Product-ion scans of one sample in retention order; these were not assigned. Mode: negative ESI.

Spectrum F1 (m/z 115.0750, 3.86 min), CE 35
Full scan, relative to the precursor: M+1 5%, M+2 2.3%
115.0749 <100>
74.0232 <31>
71.0124 <24>
71.0487 <22>
59.0122 <10>
99.9246 <6>
72.0439 <5>
73.0391 <3>

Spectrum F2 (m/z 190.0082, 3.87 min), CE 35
129.0178 <100>
71.0122 <90>
90.6598 <73>
105.5881 <70>
101.7525 <65>
88.5318 <65>
53.3763 <62>
100.4226 <58>

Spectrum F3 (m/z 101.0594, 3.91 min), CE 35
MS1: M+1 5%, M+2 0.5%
85.0278 <100>
57.0331 <93>
73.0279 <56>
59.0122 <49>

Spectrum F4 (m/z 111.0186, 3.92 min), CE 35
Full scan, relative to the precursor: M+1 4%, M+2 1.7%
68.9942 <100>
73.0281 <15>
94.9789 <8>
80.9778 <7>

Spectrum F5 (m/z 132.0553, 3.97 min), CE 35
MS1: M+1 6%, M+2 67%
115.9192 <100>
116.9192 <8>
65.0129 <7>
91.0288 <5>
80.9636 <4>
106.0396 <4>
68.9941 <3>

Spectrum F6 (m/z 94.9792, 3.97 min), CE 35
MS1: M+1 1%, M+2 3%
76.9686 <100>
94.9791 <59>

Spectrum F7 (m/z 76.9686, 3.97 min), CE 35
76.9686 <100>
59.9658 <1>

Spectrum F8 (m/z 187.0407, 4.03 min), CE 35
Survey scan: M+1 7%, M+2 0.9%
187.0404 <100>
115.0192 <45>
125.0705 <23>
127.0497 <21>
145.0605 <21>
125.0955 <21>
144.0441 <8>
58.0283 <8>
128.0338 <5>
101.0700 <5>
164.2036 <3>
67.0228 <3>
59.0124 <3>
52.0037 <3>

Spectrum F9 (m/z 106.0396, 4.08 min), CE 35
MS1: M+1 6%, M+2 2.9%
106.0396 <100>
65.0130 <19>
64.0179 <9>
69.0362 <1>
56.9260 <1>

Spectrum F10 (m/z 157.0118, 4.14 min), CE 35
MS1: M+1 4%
157.0117 <100>
134.0219 <63>
113.0591 <3>

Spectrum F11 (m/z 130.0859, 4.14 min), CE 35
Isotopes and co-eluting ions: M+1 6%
130.0858 <100>
130.0655 <1>
130.0389 <1>
130.1058 <1>

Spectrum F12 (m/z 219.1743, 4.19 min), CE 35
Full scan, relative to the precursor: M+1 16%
219.1743 <100>
131.0448 <6>
128.0336 <2>
74.0232 <2>
135.0301 <2>
87.0547 <1>
157.0117 <1>
132.0443 <1>
62.0111 <1>

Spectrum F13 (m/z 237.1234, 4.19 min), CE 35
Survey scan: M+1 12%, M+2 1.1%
237.1235 <100>
157.0119 <22>
193.1331 <15>
197.0041 <5>
73.0390 <2>
233.0950 <1>
54.0211 <1>

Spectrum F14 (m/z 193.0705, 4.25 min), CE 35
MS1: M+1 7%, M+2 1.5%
101.0229 <100>
71.0124 <43>
85.0280 <37>
59.0124 <37>
83.0123 <23>
73.0281 <23>
113.0229 <17>
135.0297 <13>
99.0072 <11>
193.0702 <11>
72.9916 <9>
87.0072 <3>

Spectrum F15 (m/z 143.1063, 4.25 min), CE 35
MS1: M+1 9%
143.1062 <100>
82.0283 <14>
99.0437 <10>
126.0183 <8>
59.0122 <7>
65.9969 <7>
99.9846 <6>
125.0594 <3>
99.0802 <3>
99.0057 <3>
65.0131 <3>
71.9353 <2>
115.0380 <2>
58.0283 <2>
79.0938 <2>
52.0048 <2>

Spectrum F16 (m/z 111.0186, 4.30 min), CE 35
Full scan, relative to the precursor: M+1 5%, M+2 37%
111.0184 <100>
83.0124 <13>
77.0389 <3>

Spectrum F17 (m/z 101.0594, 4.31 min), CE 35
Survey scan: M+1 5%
59.0125 <100>
74.0233 <81>
57.0330 <80>
72.0075 <80>

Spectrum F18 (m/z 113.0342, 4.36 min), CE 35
68.9942 <100>
85.0279 <49>
113.0343 <39>
57.0331 <14>
84.0202 <10>
69.0335 <8>
90.9618 <7>
71.0124 <7>
50.9203 <6>

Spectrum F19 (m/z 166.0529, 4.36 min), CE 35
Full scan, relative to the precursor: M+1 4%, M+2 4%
166.0529 <100>
79.9558 <38>
80.9637 <3>

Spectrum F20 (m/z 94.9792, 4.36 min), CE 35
76.9685 <100>
94.9791 <53>

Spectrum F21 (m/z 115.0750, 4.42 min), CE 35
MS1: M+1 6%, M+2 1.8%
115.0749 <100>
74.0232 <53>
71.0123 <27>
71.0488 <23>
98.0233 <20>
99.9242 <12>
59.0126 <6>
72.0439 <5>
87.0549 <4>
82.0108 <4>

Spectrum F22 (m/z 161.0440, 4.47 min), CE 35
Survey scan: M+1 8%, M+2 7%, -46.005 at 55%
96.9646 <100>
140.9765 <75>
56.9943 <75>
122.9664 <73>
147.0433 <40>
121.0507 <32>
112.9311 <20>
50.0258 <14>

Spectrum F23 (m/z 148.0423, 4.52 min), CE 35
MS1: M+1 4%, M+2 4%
89.0229 <100>
131.0335 <23>
71.0123 <20>
75.0072 <14>
103.0383 <12>
87.0073 <10>
96.0250 <8>
106.0396 <7>
124.1506 <7>
73.0281 <7>

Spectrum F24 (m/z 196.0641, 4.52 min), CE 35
196.0635 <100>
166.0161 <17>
79.9558 <15>
80.9230 <14>
133.1776 <14>
87.9710 <13>
91.0910 <13>

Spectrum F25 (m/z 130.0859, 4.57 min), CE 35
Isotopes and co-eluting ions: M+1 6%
130.0858 <100>
68.0207 <1>
58.0363 <1>

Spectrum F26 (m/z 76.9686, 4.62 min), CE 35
76.9686 <100>
75.9607 <7>

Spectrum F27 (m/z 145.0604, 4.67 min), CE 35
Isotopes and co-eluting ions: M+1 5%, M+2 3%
101.0705 <100>
145.0602 <100>
56.9943 <76>
88.0388 <38>
74.0232 <29>
84.0440 <19>
100.9842 <19>
118.0394 <12>
60.9915 <10>
80.0102 <9>
59.0124 <6>
83.0486 <5>
73.0391 <5>
102.0545 <4>
58.0282 <4>
71.0124 <3>

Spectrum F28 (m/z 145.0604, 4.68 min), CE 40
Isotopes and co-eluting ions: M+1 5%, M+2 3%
100.0390 <100>
87.0072 <71>
71.0123 <68>
75.0073 <57>
85.0281 <44>
60.9738 <33>
67.0173 <28>
106.0398 <25>
129.0181 <24>
57.0332 <22>
105.0442 <22>
65.0130 <22>
120.0437 <20>
120.0549 <20>
59.0122 <17>
94.9915 <17>
84.9237 <15>
65.0328 <14>

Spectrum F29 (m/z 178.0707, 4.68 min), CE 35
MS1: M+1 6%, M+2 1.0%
60.9917 <100>
116.0702 <9>
79.9558 <6>

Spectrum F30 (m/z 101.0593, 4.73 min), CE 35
59.0124 <100>
73.0279 <32>
76.0581 <11>
53.9703 <8>

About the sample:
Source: Mus musculus
Acquired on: Thermo Q Exactive Orbitrap
Material: placenta
Method: HILIC, polarity switching, 13C-glucose tracing
Genotype: Akita (diabetic dam)
Sample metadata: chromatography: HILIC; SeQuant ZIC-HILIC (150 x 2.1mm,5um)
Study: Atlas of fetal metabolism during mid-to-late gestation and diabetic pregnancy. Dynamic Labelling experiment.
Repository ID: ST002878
